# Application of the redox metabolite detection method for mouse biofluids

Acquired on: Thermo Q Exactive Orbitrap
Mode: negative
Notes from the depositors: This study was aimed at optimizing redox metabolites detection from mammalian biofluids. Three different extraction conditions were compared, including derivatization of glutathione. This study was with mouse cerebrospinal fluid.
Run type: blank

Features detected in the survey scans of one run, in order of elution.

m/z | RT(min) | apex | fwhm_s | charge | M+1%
73.031 | 7.01 | 1.2e5 | 29 | - | -
79.958 | 7.01 | 5.9e4 | 15 | - | -
122.026 | 7.01 | 4.5e4 | 286 | - | -
290.032 | 7.03 | 1.2e5 | 50 | - | -
80.966 | 7.03 | 1.1e5 | 36 | - | -
166.048 | 7.03 | 8.2e4 | 9 | - | -
254.223 | 7.03 | 4.6e4 | 48 | 1 | 22
174.957 | 7.03 | 2.9e4 | 21 | - | -
164.119 | 7.06 | 5.1e4 | 117 | - | -
201.116 | 7.06 | 4.5e4 | 14 | - | -
107.052 | 7.06 | 3.7e4 | 150 | - | -
76.971 | 7.08 | 2.1e5 | 21 | - | -
355.102 | 7.08 | 1.8e5 | 50 | 1 | 14
96.979 | 7.08 | 9.2e4 | 17 | - | -
197.157 | 7.08 | 3.2e4 | 9 | - | -
144.978 | 7.08 | 2.9e4 | 84 | - | -
272.021 | 7.10 | 5.3e4 | 42 | - | -
206.050 | 7.11 | 3.8e5 | 96 | 1 | 7
188.095 | 7.11 | 2.6e5 | 6 | - | -
123.904 | 7.11 | 2.6e5 | 21 | - | -
114.938 | 7.11 | 2.6e5 | 27 | - | -
100.987 | 7.11 | 2.5e5 | 20 | - | -
129.094 | 7.11 | 2.0e5 | 20 | - | -
115.005 | 7.11 | 1.8e5 | 6 | - | -
115.042 | 7.11 | 1.7e5 | 44 | - | -
248.976 | 7.11 | 1.6e5 | 3 | - | -
122.034 | 7.11 | 1.5e5 | 5 | - | -
171.105 | 7.11 | 1.5e5 | 131 | - | -
117.021 | 7.11 | 1.3e5 | 39 | - | -
137.038 | 7.11 | 1.2e5 | 35 | - | -
244.121 | 7.11 | 9.4e4 | 3 | - | -
257.984 | 7.11 | 9.2e4 | 3 | - | -
306.989 | 7.11 | 8.7e4 | 4 | - | -
125.902 | 7.11 | 8.6e4 | 29 | - | -
201.984 | 7.11 | 8.5e4 | 6 | - | -
215.059 | 7.11 | 7.5e4 | 27 | - | -
168.060 | 7.11 | 6.8e4 | 29 | - | -
137.969 | 7.11 | 6.2e4 | 72 | - | -
167.056 | 7.11 | 5.8e4 | 24 | - | -
238.111 | 7.11 | 5.7e4 | 6 | 1 | 25
364.995 | 7.11 | 4.8e4 | 5 | - | -
166.017 | 7.11 | 4.2e4 | 11 | - | -
216.090 | 7.11 | 3.9e4 | 35 | - | -
381.285 | 7.11 | 3.8e4 | 69 | - | -
106.042 | 7.11 | 3.4e4 | 30 | - | -
164.038 | 7.11 | 3.2e4 | 5 | - | -
243.109 | 7.11 | 3.2e4 | 12 | - | -
191.022 | 7.11 | 3.0e4 | 12 | - | -
273.079 | 7.11 | 3.0e4 | 3 | - | -
151.053 | 7.11 | 2.8e4 | 8 | - | -
163.027 | 7.11 | 2.8e4 | 9 | - | -
118.052 | 7.13 | 3.0e4 | 12 | - | -
89.026 | 7.16 | 3.0e5 | 23 | - | -
128.037 | 7.16 | 3.0e5 | 18 | - | -
101.062 | 7.16 | 1.9e5 | 6 | - | -
152.075 | 7.16 | 2.9e4 | 8 | - | -
234.161 | 7.18 | 3.7e4 | 3 | - | -
163.079 | 7.18 | 3.4e4 | 62 | - | -
100.042 | 7.18 | 3.3e4 | 66 | - | -
166.066 | 7.21 | 3.0e5 | 8 | - | -
255.227 | 7.21 | 4.9e4 | 4 | - | -
133.948 | 7.23 | 4.1e5 | 6 | - | -
123.905 | 7.23 | 2.0e5 | 6 | - | -
129.000 | 7.23 | 1.6e5 | 9 | - | -
192.107 | 7.23 | 2.9e4 | 8 | - | -
128.038 | 7.26 | 3.0e5 | 6 | - | -
76.972 | 7.26 | 1.9e5 | 12 | - | -
118.053 | 7.26 | 3.9e4 | 14 | - | -
100.988 | 7.31 | 2.3e5 | 5 | - | -
87.047 | 7.31 | 1.7e5 | 9 | - | -
197.158 | 7.31 | 3.4e4 | 44 | - | -
196.015 | 7.31 | 2.9e4 | 14 | - | -
114.938 | 7.33 | 2.2e5 | 33 | - | -
101.063 | 7.33 | 1.9e5 | 5 | - | -
93.021 | 7.33 | 3.3e4 | 8 | - | -
201.081 | 7.33 | 3.0e4 | 11 | - | -
394.974 | 7.35 | 2.5e5 | 4 | 1 | 13
248.978 | 7.35 | 9.0e4 | 23 | - | -
123.905 | 7.36 | 2.2e5 | 6 | - | -
255.246 | 7.36 | 1.3e5 | 3 | - | -
166.044 | 7.36 | 1.1e5 | 9 | - | -
116.937 | 7.36 | 1.0e5 | 12 | - | -
281.264 | 7.36 | 6.2e4 | 3 | - | -
261.163 | 7.36 | 4.6e4 | 3 | - | -
227.213 | 7.36 | 3.7e4 | 5 | - | -
201.117 | 7.36 | 3.7e4 | 48 | - | -
255.227 | 7.36 | 3.6e4 | 4 | - | -
191.023 | 7.36 | 3.2e4 | 62 | - | -
283.280 | 7.36 | 3.1e4 | 6 | - | -
128.038 | 7.38 | 4.1e5 | 9 | 1 | 6
163.115 | 7.38 | 3.6e5 | 27 | - | -
215.096 | 7.38 | 1.2e5 | 29 | - | -
191.111 | 7.41 | 2.5e5 | 104 | 1 | 14
377.149 | 7.41 | 2.4e5 | 33 | 1 | 16
94.981 | 7.41 | 2.3e5 | 6 | - | -
101.063 | 7.41 | 1.9e5 | 6 | - | -
241.221 | 7.41 | 1.8e5 | 33 | - | -
133.089 | 7.41 | 1.2e5 | 54 | - | -
219.188 | 7.41 | 9.8e4 | 6 | - | -
79.958 | 7.41 | 6.5e4 | 21 | - | -
